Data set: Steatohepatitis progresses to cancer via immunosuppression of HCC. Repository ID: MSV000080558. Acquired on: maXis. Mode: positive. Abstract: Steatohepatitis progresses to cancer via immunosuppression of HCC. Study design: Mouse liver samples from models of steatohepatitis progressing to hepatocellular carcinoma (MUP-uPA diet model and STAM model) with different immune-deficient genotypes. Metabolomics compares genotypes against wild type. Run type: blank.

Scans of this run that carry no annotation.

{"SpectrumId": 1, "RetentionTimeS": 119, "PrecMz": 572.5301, "mz_values": [526.5032, 540.5073, 531.5186, 131.0005, 314.1088, 569.4769, 362.9445, 528.5023, 191.9582, 290.0728, 400.1015, 527.0216, 272.1720, 305.0823, 184.9467, 501.1832, 527.5081, 535.5157, 419.9467, 433.9511, 452.0031, 112.9852, 123.1167, 175.0323, 337.2037, 525.8199, 226.7998, 263.0492, 527.2169, 552.4990, 149.0122, 342.8998, 535.4806, 223.0468, 239.0720, 341.0518], "intensity_values": [100, 14, 10, 10, 9, 8, 7, 7, 7, 7, 7, 7, 7, 6, 6, 6, 5, 5, 5, 5, 5, 5, 5, 5, 5, 5, 5, 5, 5, 5, 4, 4, 4, 4, 4, 4]}

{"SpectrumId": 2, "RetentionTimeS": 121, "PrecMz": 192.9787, "mz_values": [135.0411, 192.9771, 146.9715, 79.0532, 148.9924, 97.0246, 107.0480, 164.9813, 146.0167, 169.9568, 142.9612, 111.0808, 131.9519, 133.0645, 111.0235, 164.0195], "intensity_values": [100, 100, 91, 86, 77, 73, 70, 68, 64, 59, 57, 55, 50, 50, 48, 27]}

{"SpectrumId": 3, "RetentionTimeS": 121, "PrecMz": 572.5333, "mz_values": [526.5087, 527.0071, 116.9598, 342.9193, 536.2481, 265.1489, 261.0029, 378.0192, 164.9819, 402.7431, 304.1350, 477.0800, 534.1673, 545.9760, 152.9305, 175.9636, 331.9924, 445.0444, 166.9822, 187.9992, 229.1175, 487.2577, 130.9965, 357.2329, 438.9568, 528.5093, 535.5085, 565.9728, 560.1813, 149.0086, 476.7198, 547.9542, 231.0277, 305.2529, 337.2036, 451.4384], "intensity_values": [100, 31, 12, 11, 10, 9, 8, 8, 7, 7, 7, 7, 7, 7, 7, 7, 7, 7, 7, 7, 6, 6, 6, 6, 6, 6, 6, 6, 6, 5, 5, 5, 5, 5, 5, 5]}

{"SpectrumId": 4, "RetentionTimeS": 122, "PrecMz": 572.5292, "mz_values": [526.5059, 527.0117, 552.2474, 140.9848, 359.1506, 527.2791, 283.9962, 460.4955, 232.9218, 337.2056, 528.0156, 352.1279, 265.1612, 335.1958, 444.1470, 553.1432, 162.9902, 243.9359, 261.9818, 513.1590, 463.9367, 528.4840, 223.0464, 259.9952, 321.2169, 321.9372, 131.0007, 256.9634, 347.1804, 352.9242, 261.0830, 547.0181, 235.0991, 247.9288, 279.0305, 301.9196], "intensity_values": [100, 31, 13, 12, 12, 12, 12, 12, 11, 11, 11, 10, 10, 10, 10, 10, 10, 10, 10, 9, 9, 9, 8, 8, 8, 8, 8, 8, 8, 8, 8, 8, 7, 7, 7, 7]}

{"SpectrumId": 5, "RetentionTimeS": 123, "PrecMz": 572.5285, "mz_values": [526.5063, 527.0167, 165.9844, 535.5070, 216.8757, 527.1190, 565.9518, 418.1567, 432.0934, 93.0666, 510.0640, 527.4962, 442.4817, 221.0318, 447.7912, 539.4921, 150.0129, 176.9750, 400.1268, 469.1976, 548.0185, 550.2575, 550.9663, 504.1218, 515.9589, 530.2484, 145.0036, 319.1890, 433.2172, 149.0140, 339.2182, 425.8768, 463.9950, 544.7496, 82.9765, 198.9624], "intensity_values": [100, 19, 13, 9, 8, 8, 8, 8, 8, 8, 8, 7, 7, 7, 7, 7, 7, 7, 7, 6, 6, 6, 6, 6, 6, 6, 6, 6, 6, 6, 6, 6, 5, 5, 5, 5]}

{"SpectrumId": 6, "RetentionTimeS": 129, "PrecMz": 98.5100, "mz_values": [88.0016, 96.0082, 77.9991], "intensity_values": [100, 85, 32]}

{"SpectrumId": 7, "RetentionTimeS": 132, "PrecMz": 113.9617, "mz_values": [113.9616, 90.9449, 97.9893, 104.0059, 100.9398, 101.9411], "intensity_values": [100, 55, 12, 11, 9, 7]}

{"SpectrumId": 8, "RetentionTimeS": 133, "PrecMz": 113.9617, "mz_values": [113.9628, 90.9447, 100.9442, 109.9618, 112.0103, 111.9675, 87.0411, 108.9535], "intensity_values": [100, 22, 20, 13, 12, 11, 11, 9]}

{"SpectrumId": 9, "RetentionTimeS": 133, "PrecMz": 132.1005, "mz_values": [86.0939, 132.0998, 113.9621, 104.0067, 120.0289, 125.9783, 86.9737, 90.9437, 96.0731, 88.0108, 114.0519], "intensity_values": [100, 90, 12, 11, 9, 8, 7, 7, 6, 5, 5]}

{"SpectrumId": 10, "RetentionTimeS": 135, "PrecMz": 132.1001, "mz_values": [132.0998, 86.0936, 113.9605, 121.0268, 123.9645, 88.0106, 122.0169], "intensity_values": [100, 63, 10, 7, 6, 4, 3]}

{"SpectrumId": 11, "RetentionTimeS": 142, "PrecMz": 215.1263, "mz_values": [215.1275, 202.1409, 131.9294, 150.9632, 162.0804, 199.0394, 90.9665, 173.9372, 116.0781, 192.1263, 202.0940, 161.9732, 149.9372, 132.9539, 175.1154, 151.9311], "intensity_values": [100, 38, 24, 24, 23, 16, 14, 14, 13, 13, 13, 12, 12, 11, 11, 10]}

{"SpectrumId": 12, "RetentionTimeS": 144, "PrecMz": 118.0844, "mz_values": [118.0846, 95.0097, 88.9791, 98.0183], "intensity_values": [100, 14, 13, 12]}

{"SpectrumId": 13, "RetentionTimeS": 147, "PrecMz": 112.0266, "mz_values": [112.0273, 93.0192, 95.0150, 100.9448, 103.0199, 88.9503, 98.0158], "intensity_values": [100, 29, 14, 13, 12, 12, 9]}

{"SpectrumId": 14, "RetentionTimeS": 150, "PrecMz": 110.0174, "mz_values": [87.0042, 90.0042, 99.0107, 88.0240, 87.0949, 88.0034, 110.0198, 77.9954, 77.0184, 95.8880], "intensity_values": [100, 37, 34, 33, 29, 27, 25, 24, 23, 18]}

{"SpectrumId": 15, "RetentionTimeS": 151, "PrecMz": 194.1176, "mz_values": [194.1203, 135.0437, 131.0041, 151.1268, 148.9909, 190.0020, 169.0106, 164.9876, 100.9668, 132.9590, 180.9592, 170.9658, 172.9230, 174.9757, 149.9324, 138.9597, 169.9572, 183.1279, 192.1281], "intensity_values": [100, 39, 30, 17, 16, 15, 14, 13, 13, 12, 12, 11, 11, 11, 10, 9, 8, 7, 5]}

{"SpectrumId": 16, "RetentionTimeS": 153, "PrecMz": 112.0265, "mz_values": [112.0262, 99.0193, 93.0168, 88.0242, 100.9404, 84.0151, 90.0130, 83.0580, 90.9422, 80.0043, 88.0011, 88.9490, 97.0192], "intensity_values": [100, 14, 14, 10, 9, 7, 7, 7, 7, 7, 5, 5, 5]}

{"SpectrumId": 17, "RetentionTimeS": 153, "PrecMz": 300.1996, "mz_values": [300.1992, 193.1397, 216.1201, 102.0896, 202.1049, 123.1146, 103.0910, 253.2111, 185.1029, 106.8734, 126.0506, 141.1281, 261.9348, 133.0841, 298.1377, 159.0629, 158.9260, 228.9628, 145.0472, 219.0153, 239.0648, 259.1143, 95.0839, 174.0737, 141.1025, 243.0045, 228.1216, 99.9699, 104.0890, 218.9727, 246.9417, 260.9697], "intensity_values": [100, 21, 18, 14, 13, 12, 6, 6, 5, 5, 5, 5, 5, 5, 5, 5, 4, 4, 4, 4, 4, 4, 4, 4, 4, 4, 4, 3, 3, 3, 3, 3]}

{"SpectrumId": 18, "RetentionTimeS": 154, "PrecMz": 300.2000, "mz_values": [300.1992, 193.1373, 216.1215, 102.0859, 123.1166, 202.1117, 115.0356, 145.0506, 124.1210, 206.2138, 128.0847, 217.1312, 79.0538, 212.0620, 159.0610, 234.9137, 240.1323, 174.9115, 278.9772, 289.2733, 283.1723, 181.0878, 93.0696, 258.2519, 132.9566, 146.0565, 283.2638, 214.9757, 271.2590, 155.0243, 243.9991, 275.2561, 167.9938, 284.1245, 126.0525, 192.1391], "intensity_values": [100, 46, 26, 14, 13, 11, 9, 7, 7, 6, 5, 5, 5, 5, 5, 5, 5, 4, 4, 4, 4, 4, 4, 4, 3, 3, 3, 3, 3, 3, 3, 3, 3, 3, 3, 2]}

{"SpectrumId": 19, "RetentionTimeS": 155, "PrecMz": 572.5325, "mz_values": [526.5052, 527.0136, 130.9999, 229.9239, 167.0214, 526.4074, 543.0197, 149.0126, 440.0132, 410.0828, 312.1831, 565.9537, 543.4968, 537.2040, 566.9611, 148.9845, 395.4557, 502.1730, 521.9871, 480.5785, 527.5058, 535.5006, 395.9920, 398.1001, 514.9954, 381.0187, 510.7545, 547.0172, 228.9100, 337.1929, 415.2905, 529.8097, 544.8531, 95.0075, 164.8918, 164.9829], "intensity_values": [100, 41, 30, 25, 19, 17, 15, 12, 12, 12, 11, 11, 11, 10, 10, 9, 9, 9, 9, 9, 9, 9, 9, 9, 9, 8, 8, 8, 8, 8, 8, 8, 8, 7, 7, 7]}

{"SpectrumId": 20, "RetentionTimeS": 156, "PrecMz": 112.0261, "mz_values": [112.0248, 99.0274, 106.0166, 93.0206, 107.0213, 97.0270, 109.0282, 97.0086], "intensity_values": [100, 22, 19, 17, 17, 15, 14, 13]}

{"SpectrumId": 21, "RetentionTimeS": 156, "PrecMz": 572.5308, "mz_values": [526.5051, 527.0157, 131.0009, 479.0916, 526.4357, 427.6882, 247.9382, 503.1421, 525.3351, 185.9722, 379.1370, 485.5297, 528.4990, 291.8866, 544.4866, 528.0029, 271.9969, 303.8848, 370.0865, 529.1032, 382.9492, 435.9827, 566.9633, 167.0165, 232.9152, 245.0584, 246.9119, 543.9561, 223.0550, 285.1911, 331.2120, 345.9889, 484.5249, 230.9931, 266.2466, 322.8655], "intensity_values": [100, 23, 13, 12, 11, 11, 10, 10, 10, 9, 9, 9, 9, 8, 8, 8, 7, 7, 7, 7, 7, 7, 7, 7, 7, 6, 6, 6, 6, 6, 6, 6, 6, 6, 6, 6]}

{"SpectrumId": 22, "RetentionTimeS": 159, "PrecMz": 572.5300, "mz_values": [526.5083, 527.0061, 131.0006, 442.4916, 245.9444, 507.4870, 351.2842, 535.5126, 284.1948, 133.9726, 248.8998, 486.5805, 319.2101, 523.6715, 509.7629, 525.5889, 535.2620, 380.9270, 491.9869, 482.1205, 293.9910, 351.2147, 438.2327, 505.3920, 562.2450, 319.1884, 403.9132, 477.1219, 229.9161, 398.9041, 424.1477, 477.3167, 502.9330, 528.0098, 566.9611, 289.8205], "intensity_values": [100, 36, 28, 19, 16, 12, 11, 11, 10, 10, 10, 10, 9, 9, 9, 9, 9, 8, 8, 8, 8, 8, 8, 8, 8, 7, 7, 7, 7, 7, 7, 7, 7, 7, 7, 7]}

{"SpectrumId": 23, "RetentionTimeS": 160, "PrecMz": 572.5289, "mz_values": [526.5070, 131.0003, 527.0174, 164.9798, 442.4977, 525.0270, 526.4442, 396.0938, 167.0245, 169.0951, 293.1363, 383.1939, 515.9460, 526.7375, 540.0197, 354.8325, 547.0185, 262.9342, 299.9354, 498.4939, 427.0878, 132.0089, 528.5001, 335.1558, 340.2094, 479.1812, 524.1181, 307.1598, 366.1220, 395.9907, 503.1667, 223.0492, 238.9498, 329.1990, 141.0506, 234.9628], "intensity_values": [100, 14, 12, 11, 10, 10, 9, 8, 8, 8, 8, 7, 7, 7, 7, 7, 7, 6, 6, 6, 6, 6, 6, 5, 5, 5, 5, 5, 5, 5, 5, 5, 5, 5, 5, 5]}

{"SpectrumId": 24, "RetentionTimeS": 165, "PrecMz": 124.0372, "mz_values": [124.0383, 79.0351, 112.0263, 74.9353, 113.9484, 114.9577], "intensity_values": [100, 7, 4, 4, 3, 3]}

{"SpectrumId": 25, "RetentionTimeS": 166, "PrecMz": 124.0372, "mz_values": [124.0368, 100.0290, 113.9670, 78.0325, 117.9529], "intensity_values": [100, 5, 5, 3, 2]}

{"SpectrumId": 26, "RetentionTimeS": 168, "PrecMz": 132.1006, "mz_values": [86.0938, 132.0989, 113.9605, 112.0217, 114.9608, 85.9449, 122.0147, 90.9007, 87.0891, 82.9785], "intensity_values": [100, 92, 14, 12, 10, 7, 7, 7, 7, 6]}

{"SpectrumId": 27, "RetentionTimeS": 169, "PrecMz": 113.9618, "mz_values": [113.9619, 90.9444, 82.0133, 95.0493, 100.9367], "intensity_values": [100, 27, 13, 9, 9]}

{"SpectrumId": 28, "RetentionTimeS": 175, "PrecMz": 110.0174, "mz_values": [87.0018, 96.0056, 93.0191, 76.9981, 98.8855], "intensity_values": [100, 81, 27, 26, 12]}

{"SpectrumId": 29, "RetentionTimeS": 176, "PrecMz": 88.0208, "mz_values": [77.9960], "intensity_values": [100]}

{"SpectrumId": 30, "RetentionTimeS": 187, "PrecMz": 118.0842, "mz_values": [118.0842, 98.0116], "intensity_values": [100, 10]}

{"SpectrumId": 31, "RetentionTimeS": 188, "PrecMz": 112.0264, "mz_values": [112.0265, 93.0205, 100.0112, 106.0080, 99.0186, 84.0159, 100.0925], "intensity_values": [100, 21, 12, 10, 10, 7, 2]}

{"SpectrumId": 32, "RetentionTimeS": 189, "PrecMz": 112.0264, "mz_values": [112.0261, 93.0179, 84.0127, 98.0116, 90.0165, 99.0166, 91.0144, 81.9570, 75.0073, 97.0084, 107.0153, 90.9470], "intensity_values": [100, 21, 14, 12, 9, 6, 6, 6, 6, 6, 6, 5]}

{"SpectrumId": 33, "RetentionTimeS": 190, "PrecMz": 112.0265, "mz_values": [112.0274, 93.0198, 99.0178, 75.0052, 78.9946, 100.9457, 88.0047, 106.0298, 90.0145, 102.0255, 101.0106, 79.0195, 90.9427, 98.9475], "intensity_values": [100, 51, 19, 18, 11, 11, 10, 9, 9, 8, 8, 8, 6, 6]}

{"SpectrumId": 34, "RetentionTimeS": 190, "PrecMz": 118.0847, "mz_values": [118.0859, 112.9922, 98.9734, 90.8992], "intensity_values": [100, 11, 8, 4]}

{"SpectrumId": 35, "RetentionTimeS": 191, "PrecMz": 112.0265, "mz_values": [112.0270, 103.0191, 93.0200, 81.0034, 102.0246, 100.0297, 106.0279, 84.0049, 88.9493, 99.0107, 88.0059, 103.0920, 88.9965], "intensity_values": [100, 22, 17, 14, 12, 12, 11, 11, 10, 8, 7, 7, 6]}

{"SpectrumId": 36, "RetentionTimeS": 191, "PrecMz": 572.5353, "mz_values": [526.5052, 527.0038, 543.4964, 311.1916, 528.0078, 233.9150, 339.1456, 459.0930, 480.0709, 497.8332, 528.9760, 204.1827, 223.0477, 540.5197, 98.9753, 217.9184, 526.4404, 485.0449, 408.0840, 410.3509, 116.9631, 329.2002, 140.9944, 223.0277, 333.0186, 540.4796, 569.8303, 357.2990, 208.0506, 269.1078, 336.1973, 471.0332, 433.9739, 149.0106, 557.4982, 239.9577], "intensity_values": [100, 12, 9, 7, 7, 6, 6, 6, 6, 6, 6, 6, 6, 6, 6, 5, 5, 5, 5, 5, 5, 5, 4, 4, 4, 4, 4, 4, 4, 4, 4, 4, 4, 4, 4, 3]}

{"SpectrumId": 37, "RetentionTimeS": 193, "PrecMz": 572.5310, "mz_values": [526.5085, 527.0029, 149.0118, 528.0162, 198.0845, 397.0410, 175.9223, 192.9006, 507.5074, 533.1383, 246.9169, 295.1652, 300.1585, 219.0511, 258.9624, 339.2181, 497.0448, 233.0391, 290.8830, 454.9430, 464.3780, 526.4517, 131.0024, 291.0681, 510.9956, 528.5021, 543.9567, 547.0181, 123.0022, 292.8967, 363.1797, 98.9717, 297.0684, 340.9283, 492.1877, 507.9891], "intensity_values": [100, 44, 22, 20, 15, 14, 13, 12, 12, 12, 11, 11, 10, 10, 10, 10, 10, 9, 9, 9, 9, 9, 9, 9, 9, 9, 9, 9, 8, 8, 8, 8, 8, 8, 7, 7]}

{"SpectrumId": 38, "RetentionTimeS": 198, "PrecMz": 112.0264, "mz_values": [112.0259, 84.0133, 93.0186, 90.9457, 96.9936, 75.0394, 88.9982, 98.0149, 103.0163, 99.0237, 100.0096, 106.0242, 88.0011], "intensity_values": [100, 23, 18, 14, 9, 9, 9, 9, 8, 8, 8, 7, 6]}

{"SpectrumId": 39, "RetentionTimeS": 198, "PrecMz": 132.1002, "mz_values": [86.0931, 132.1001, 87.0977, 125.0296, 113.9599, 90.9017, 88.0103, 108.9052, 90.9471], "intensity_values": [100, 60, 8, 8, 6, 6, 5, 5, 4]}

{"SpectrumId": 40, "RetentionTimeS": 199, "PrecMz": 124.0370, "mz_values": [124.0370, 99.9508, 84.9588, 79.0530, 113.9608, 108.9571], "intensity_values": [100, 9, 7, 7, 5, 4]}
